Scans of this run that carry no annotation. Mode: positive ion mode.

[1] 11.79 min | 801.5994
104.0762	7
115.0816	2
132.0739	2
151.0553	1
191.9843	2
323.2798	1
343.2121	1
355.1785	4
389.2621	2
391.1620	1
434.3045	1
445.3169	2
660.4721	1
797.6418	2
798.3915	1
798.5143	3
798.6405	8
799.5869	10
799.6511	10
801.6021	100

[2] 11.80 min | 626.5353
84.9952	16
85.9993	4
95.0553	2
97.0681	3
99.0127	29
123.0848	2
135.0868	2
137.0282	2
144.0760	7
181.0619	3
191.1588	2
226.9336	2
239.2172	2
257.2315	2
271.2492	2
299.0464	2
311.2137	12
312.2147	2
356.3391	3
370.2844	3
541.0049	4
606.6149	2
623.0319	23
623.3173	3
624.0309	6
624.3694	3
624.5332	3
626.5350	100

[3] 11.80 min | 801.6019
104.0768	4
123.0136	2
132.0761	2
191.9820	2
310.1541	2
355.1783	2
603.4528	2
604.4792	2
733.5574	2
738.5059	3
742.7825	1
797.6508	3
798.5349	2
798.5983	6
798.6489	6
799.1263	2
799.4050	3
799.6151	7
801.5980	100

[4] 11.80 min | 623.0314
84.9949	11
99.0130	25
289.9324	10
291.9249	4
300.3120	4
311.2132	5
331.9419	10
333.9304	4
351.9480	7
353.9424	6
393.9604	16
396.9499	4
413.9703	15
415.9592	12
455.9828	14
457.9788	6
475.9913	17
477.9890	29
540.0052	70
541.0052	9
558.0107	27
559.0307	7
602.0200	4
619.5287	9
620.3966	5
620.5295	6
621.4088	5
623.0329	100

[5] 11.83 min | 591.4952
112.0835	3
161.1063	2
193.0653	3
320.2290	5
335.2450	47
336.2499	11
337.1548	2
399.1990	3
520.2732	2
543.0370	2
588.5541	11
589.3652	5
589.4053	7
589.4929	2
589.5486	6
589.9381	3
591.4948	100

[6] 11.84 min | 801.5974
104.0764	3
105.0829	2
132.0749	4
178.0765	2
184.0524	2
191.9864	3
355.1803	4
603.4709	2
731.5171	2
739.5509	2
798.4894	2
798.6411	8
799.5922	6
799.6471	11
801.6019	100

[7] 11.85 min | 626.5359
84.9954	13
85.9977	3
95.0565	2
97.0721	4
99.0127	21
144.0760	5
177.1460	2
191.1560	3
193.0640	2
209.1676	3
223.0440	3
283.1775	2
311.2128	6
312.2135	3
343.2142	3
351.9571	3
356.3430	3
357.1951	3
541.0027	5
567.4525	3
568.4692	3
606.6068	3
623.0302	31
623.5522	3
624.0343	6
624.5186	4
624.6305	3
626.5366	100

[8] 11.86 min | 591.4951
123.0146	2
222.0616	2
307.1341	4
309.3151	5
310.2943	3
324.2816	2
327.3257	3
332.3027	3
335.2470	48
336.2497	9
356.3784	3
357.3876	3
454.9663	2
588.4371	2
588.5480	10
589.4355	9
589.5374	5
591.4933	100

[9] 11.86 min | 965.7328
309.2592	2
310.2798	3
965.7357	100

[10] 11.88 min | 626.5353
84.9958	14
95.0532	2
99.0132	22
123.0890	3
135.0900	2
144.0775	3
239.2197	3
240.2192	2
245.0907	2
257.2308	3
283.1802	2
311.1342	3
311.2122	9
356.3397	4
394.9802	3
541.0007	4
559.0142	2
606.6179	2
607.6323	3
623.0314	34
623.3230	2
623.3849	2
623.5411	2
624.0339	10
624.3740	2
624.6343	2
625.0338	3
626.5357	100

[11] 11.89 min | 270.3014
83.0512	4
97.0708	3
102.0950	3
142.1294	3
159.0950	2
173.1083	2
184.1857	3
186.2003	29
187.2023	4
226.2351	23
227.2393	7
254.2319	3
268.2528	5
270.3005	100

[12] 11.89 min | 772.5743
81.0370	2
104.0763	3
132.0731	3
163.9827	3
175.1286	2
184.0519	6
195.0776	2
203.1587	2
237.0920	2
255.1942	2
311.2641	3
347.2463	4
363.2024	2
365.2598	2
367.2691	2
383.3574	2
389.2515	2
409.3863	3
425.2023	2
447.1855	2
704.6141	2
731.5035	6
732.4981	2
753.6037	2
769.6125	8
769.7498	2
770.6197	7
772.5729	100

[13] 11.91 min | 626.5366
84.9951	16
99.0119	23
135.0927	2
144.0760	6
147.0891	2
191.1580	3
209.1717	7
213.0948	2
239.2203	4
284.9962	2
311.2086	16
312.2220	3
355.1700	3
356.0573	2
356.3386	3
370.2901	3
413.9660	2
540.9911	4
560.0332	3
567.4586	2
606.6147	3
623.0304	25
623.3768	3
623.5499	3
624.0309	6
624.5309	4
624.6296	4
626.5350	100

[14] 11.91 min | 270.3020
69.0316	3
102.0972	4
173.1097	3
184.1836	3
186.2001	32
187.2015	2
204.0461	2
226.2360	29
227.2386	2
254.2297	3
268.2508	6
270.3015	100

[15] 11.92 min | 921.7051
309.2691	2
310.2737	2
537.2246	3
552.2698	3
565.2456	3
579.2615	5
580.2599	4
581.2657	2
607.2579	2
608.2521	2
613.2397	2
621.2723	5
622.2730	4
625.2222	4
626.2267	2
627.2193	2
638.2775	1
639.2877	7
640.2853	10
641.2844	3
643.2359	3
645.2688	4
646.2719	2
886.5547	3
917.6047	2
918.5854	12
919.5900	6
921.7072	100

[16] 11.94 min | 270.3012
102.0971	3
119.0553	2
184.1876	2
186.2014	22
187.2043	3
204.0411	3
226.2356	18
227.2340	2
268.2482	5
270.3013	100

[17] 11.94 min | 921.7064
309.2667	3
521.2488	2
522.2603	2
537.2216	4
538.2200	2
565.2440	2
566.2484	2
579.2552	6
580.2646	4
607.2592	2
608.2597	3
613.2424	3
621.2750	3
622.2624	2
625.2230	6
626.2175	4
639.2819	9
640.2830	7
641.2906	2
644.2308	2
645.2706	6
646.2629	3
886.5577	4
887.5646	2
917.5796	4
918.5911	15
919.5913	7
921.7051	100

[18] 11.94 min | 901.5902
515.2393	4
531.2377	8
532.2449	5
559.2339	10
563.2629	20
564.2667	8
591.2610	100
592.2621	43
593.2725	9
622.2790	16
623.2875	52
624.2911	20
625.2924	5
869.5606	18
870.5678	10
901.5919	43

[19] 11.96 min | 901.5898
531.2372	10
532.2349	5
559.2326	9
563.2642	15
590.2529	4
591.2598	100
592.2614	34
593.2636	7
622.2764	13
623.2856	50
624.2923	14
869.5654	17
870.5645	10
901.5892	44

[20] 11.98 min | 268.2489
129.0414	8
157.0751	11
184.1836	9
186.2000	83
226.2340	100
227.2383	18
268.2470	36

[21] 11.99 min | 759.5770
83.0509	1
97.0704	3
111.0878	1
135.0911	1
175.1249	1
184.0523	1
187.1276	1
201.1459	2
215.1613	1
255.1943	3
297.2397	1
311.2594	2
313.2660	1
349.1875	1
349.2640	1
375.2443	1
383.3606	1
409.3708	2
423.1917	1
517.3269	1
535.3219	6
647.4484	14
648.4558	7
649.4676	1
756.5363	1
756.6055	2
757.5804	5
759.5775	100

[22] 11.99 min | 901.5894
531.2361	14
532.2415	6
559.2343	13
560.2327	4
563.2653	16
564.2677	6
590.2488	6
591.2595	100
592.2648	41
593.2645	9
622.2789	16
623.2861	39
624.2897	22
869.5631	12
870.5636	7
901.5906	37

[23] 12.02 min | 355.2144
209.0592	5
295.1424	6
353.1357	12
353.1976	10
355.2154	100

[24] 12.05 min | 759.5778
97.0689	4
123.0873	1
147.0921	1
161.1079	1
179.1220	1
184.0499	2
201.1439	1
203.1579	1
215.1599	2
226.9358	1
255.1988	1
311.2631	1
349.1892	3
349.2668	1
383.3588	1
389.2462	1
409.3764	3
410.3815	1
423.1990	1
535.3231	3
536.3290	1
593.4830	1
647.4519	12
648.4510	5
649.4490	1
756.6013	3
757.5824	9
759.5778	100

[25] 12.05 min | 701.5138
293.1235	94
294.1276	15
317.1632	7
699.5300	7
701.5132	100

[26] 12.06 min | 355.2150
107.0548	6
123.0154	5
181.0648	10
197.0582	5
209.1375	5
353.1593	12
355.2131	100

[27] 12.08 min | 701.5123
293.1237	100
294.1255	21
317.1599	9
699.5334	14
701.5134	93

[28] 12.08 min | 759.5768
97.0706	3
121.0734	2
129.9757	1
133.0737	1
147.0896	1
147.9879	1
149.1059	2
161.1128	2
175.1250	1
184.0530	2
203.1617	1
255.1942	1
285.2400	1
311.2573	2
349.1877	6
350.1905	1
409.3834	2
517.3154	1
535.3201	3
593.4843	2
647.4502	11
648.4584	7
649.4573	3
689.5004	1
756.6106	2
757.5789	9
757.6456	2
759.5776	100

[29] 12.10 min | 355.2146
90.9459	5
173.0687	5
184.8632	4
217.0617	4
287.1005	5
295.1303	6
297.0797	4
310.3358	4
311.3378	4
353.1512	9
355.2150	100

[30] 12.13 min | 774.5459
95.0547	5
104.0768	18
120.9379	23
132.0768	5
145.9729	8
163.9847	60
184.0522	35
226.9351	7
307.2880	14
308.2846	4
371.2444	4
414.2642	5
463.2164	18
464.2208	4
611.5378	7
612.5438	4
633.5260	39
634.5250	14
635.5294	5
651.5305	5
731.5008	100
732.5034	48
733.5139	12
771.6210	12
772.5742	94
774.5474	95

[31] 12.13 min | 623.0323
99.0130	6
287.9372	5
289.9302	7
331.9448	9
333.9391	4
351.9489	12
353.9449	6
373.9571	5
393.9615	19
395.9622	5
413.9698	16
415.9663	14
455.9816	20
457.9816	7
475.9901	20
477.9843	39
540.0030	97
541.0061	6
558.0132	35
559.0203	5
623.0314	100

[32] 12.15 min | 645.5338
121.0743	6
262.2387	9
264.2539	81
265.2570	18
280.2503	31
281.2542	8
500.4787	12
501.4825	6
502.4945	94
503.4975	36
504.5046	7
518.4906	11
520.5061	100
521.5098	37
522.5157	7

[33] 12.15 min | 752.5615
109.0723	5
119.0570	5
121.0726	7
133.0751	6
135.0903	5
147.0919	4
203.1620	8
269.2135	5
294.3016	9
307.2885	12
308.2902	5
361.2649	100
362.2686	24
363.2701	4
392.2852	27
393.2902	7
611.5410	9
612.5447	6
687.4818	4
689.4988	16

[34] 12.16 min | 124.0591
77.0068	5
79.0217	7
83.0257	63
107.0322	14
108.0393	8
124.0588	100

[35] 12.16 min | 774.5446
104.0767	19
120.9382	32
132.0741	9
145.9724	9
163.9850	68
184.0520	100
185.0558	6
200.9323	10
226.9337	6
307.2890	17
308.2917	7
414.2702	5
463.2191	22
464.2180	6
611.5337	9
612.5412	8
633.5241	31
634.5297	15
635.5289	6
651.5424	5
689.5008	4
731.4998	87
732.5035	50
733.5097	7
771.5855	8
771.6306	7
772.5746	94
774.5463	100

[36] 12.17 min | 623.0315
99.0119	4
269.9235	4
331.9419	12
351.9518	5
353.9450	6
393.9624	17
395.9576	5
413.9689	11
415.9668	9
455.9817	13
457.9768	5
475.9890	17
477.9855	32
478.9849	5
540.0035	81
541.0046	10
558.0141	25
559.0150	4
623.0316	100

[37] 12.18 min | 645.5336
121.0727	4
135.0902	4
256.2490	5
262.2380	11
264.2540	90
265.2570	19
280.2497	36
281.2536	8
500.4796	15
501.4820	5
502.4952	98
503.4984	40
504.5003	7
518.4899	14
519.4933	5
520.5059	100
521.5093	39
522.5128	7
627.5212	6

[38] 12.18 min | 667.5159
129.9760	19
147.9885	93
226.9330	4
540.4733	13
541.4772	5
542.4885	78
543.4926	31
544.4955	5
558.4835	14
559.4894	5
560.4988	74
561.5042	33
562.5073	7
665.5009	13
667.5157	100

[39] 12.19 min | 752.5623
93.0364	5
95.0533	6
119.0554	4
121.0736	5
135.0909	9
158.9396	5
161.1113	6
169.9748	5
184.0515	10
203.1612	15
226.9334	12
269.2128	5
294.3014	6
307.2864	15
308.2947	5
330.2642	5
361.2654	87
362.2689	27
392.2859	29
393.2850	5
546.2552	16
547.2573	5
611.5433	12
687.4841	37
688.4871	11
689.4987	100
690.5045	9
750.5888	6

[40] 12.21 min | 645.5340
262.2391	11
264.2541	72
265.2569	17
280.2502	32
281.2531	6
500.4798	19
501.4837	7
502.4954	91
503.4987	34
504.5031	6
518.4907	16
519.4957	6
520.5061	100
521.5103	37
522.5123	9
627.5236	4

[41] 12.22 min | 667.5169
115.0582	5
129.9765	14
147.9885	100
540.4702	15
541.4756	7
542.4880	71
543.4922	28
558.4841	15
559.4861	8
560.4999	89
561.5025	34
562.5079	7
665.4988	16
667.5173	90

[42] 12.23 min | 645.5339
121.0729	5
256.2489	5
262.2393	14
264.2543	92
265.2568	20
280.2505	41
281.2531	9
500.4809	22
501.4825	9
502.4958	100
503.4988	36
504.5025	8
518.4899	20
519.4925	8
520.5060	94
521.5097	38
522.5140	7
627.5233	5

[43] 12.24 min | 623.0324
269.9232	4
289.9303	5
290.9155	4
331.9436	7
351.9505	6
393.9635	16
413.9713	10
415.9646	10
455.9826	14
457.9792	4
475.9897	15
477.9844	30
478.9829	4
540.0037	79
541.0068	9
558.0155	25
623.0317	100

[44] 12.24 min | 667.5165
101.9409	5
115.0582	9
129.9762	28
147.9878	100
184.0536	6
264.2559	4
377.3117	4
395.3193	7
413.3269	11
540.4750	20
541.4772	8
542.4889	49
543.4933	20
544.4911	5
558.4850	20
559.4891	7
560.4984	72
561.5056	22
562.5124	6
622.0306	39
623.0273	5
665.4998	22
667.5146	80

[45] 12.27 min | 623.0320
289.9299	5
331.9420	10
351.9510	8
393.9635	18
413.9701	12
415.9671	11
455.9828	15
457.9806	5
475.9890	18
477.9848	30
540.0038	85
541.0072	11
558.0158	28
623.0322	100

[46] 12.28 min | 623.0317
269.9229	4
289.9300	6
290.9131	4
331.9432	8
351.9507	6
353.9457	4
373.9554	4
393.9635	18
413.9705	11
415.9666	10
455.9826	18
457.9791	6
475.9907	18
477.9856	30
478.9842	4
540.0038	80
541.0076	8
558.0153	27
623.0323	100

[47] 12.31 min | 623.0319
269.9227	4
287.9358	5
289.9305	6
290.9147	4
291.9268	4
331.9436	9
351.9515	7
353.9456	4
373.9560	4
393.9631	18
413.9710	11
415.9658	9
455.9838	15
457.9778	5
475.9894	19
477.9850	33
540.0038	85
541.0072	8
558.0148	27
559.0195	4
623.0317	100

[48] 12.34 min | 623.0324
289.9298	6
290.9142	4
291.9261	4
331.9434	11
333.9393	4
351.9512	7
353.9458	4
393.9631	21
413.9706	12
415.9663	11
455.9829	16
457.9798	5
475.9895	18
477.9854	32
478.9856	4
540.0042	89
541.0071	10
558.0154	28
623.0319	100

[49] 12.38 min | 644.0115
204.9152	6
214.8988	14
224.9200	6
230.8730	8
232.9077	7
248.8843	8
250.9220	15
256.2503	11
262.2401	19
264.2529	43
265.2577	13
266.8949	11
280.2495	32
327.2176	27
341.2002	7
387.1707	6
414.8436	6
500.4784	33
501.4930	6
502.4976	67
503.4989	29
518.4911	18
519.4919	12
520.5070	100
521.5085	32
602.0162	7
627.5172	7
644.0115	68

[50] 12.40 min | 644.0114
188.8961	11
214.8975	12
246.8447	10
248.8856	9
250.9179	12
264.2554	38
264.8557	7
265.2586	10
280.2507	25
281.2467	8
308.9113	9
325.2015	17
327.2191	25
328.2194	10
339.1844	7
341.1982	20
387.1778	8
466.8464	7
500.4789	10
502.4984	39
503.4998	11
518.4934	19
519.4970	11
520.5054	72
521.5145	14
602.0292	10
622.0228	8
644.0104	100

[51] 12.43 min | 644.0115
84.9273	4
188.9002	4
214.9006	10
230.8716	5
248.8826	7
250.9218	7
262.2428	8
264.2523	9
265.2583	9
280.2491	7
290.9087	5
318.8610	6
325.2051	5
327.2207	25
328.2190	6
329.2329	7
339.1815	11
341.2000	8
500.4856	8
501.4855	5
502.4956	24
503.4973	9
518.4880	5
520.5045	12
521.5135	10
589.6958	4
602.0197	5
644.0140	100

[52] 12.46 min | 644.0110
159.0949	4
160.9421	3
188.9001	5
214.9050	5
248.8858	3
250.9242	9
262.2412	4
266.8968	5
280.2479	6
282.8739	3
325.1997	10
326.2017	5
327.2207	29
328.2231	7
339.1836	12
341.2096	4
342.2002	7
343.2079	4
383.0109	4
500.4915	4
502.4930	8
503.4960	3
518.4843	3
520.5053	12
530.7020	4
602.0234	4
622.0192	4
644.0129	100

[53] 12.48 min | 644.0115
174.8731	4
201.1400	4
204.8701	3
214.8964	4
246.8360	3
264.2502	5
266.8992	5
282.8665	4
301.0108	3
309.2054	4
323.1884	5
324.1927	4
325.2057	10
326.2018	4
327.2180	43
328.2232	14
339.1802	10
340.1809	5
341.1963	10
387.1797	4
502.4835	4
503.4949	7
520.5033	9
521.5070	6
522.5095	6
602.0253	8
622.0262	13
644.0109	100

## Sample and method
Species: Lobophytum sp.
Acquired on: maXis
Sample: material: soft coral extract
Title: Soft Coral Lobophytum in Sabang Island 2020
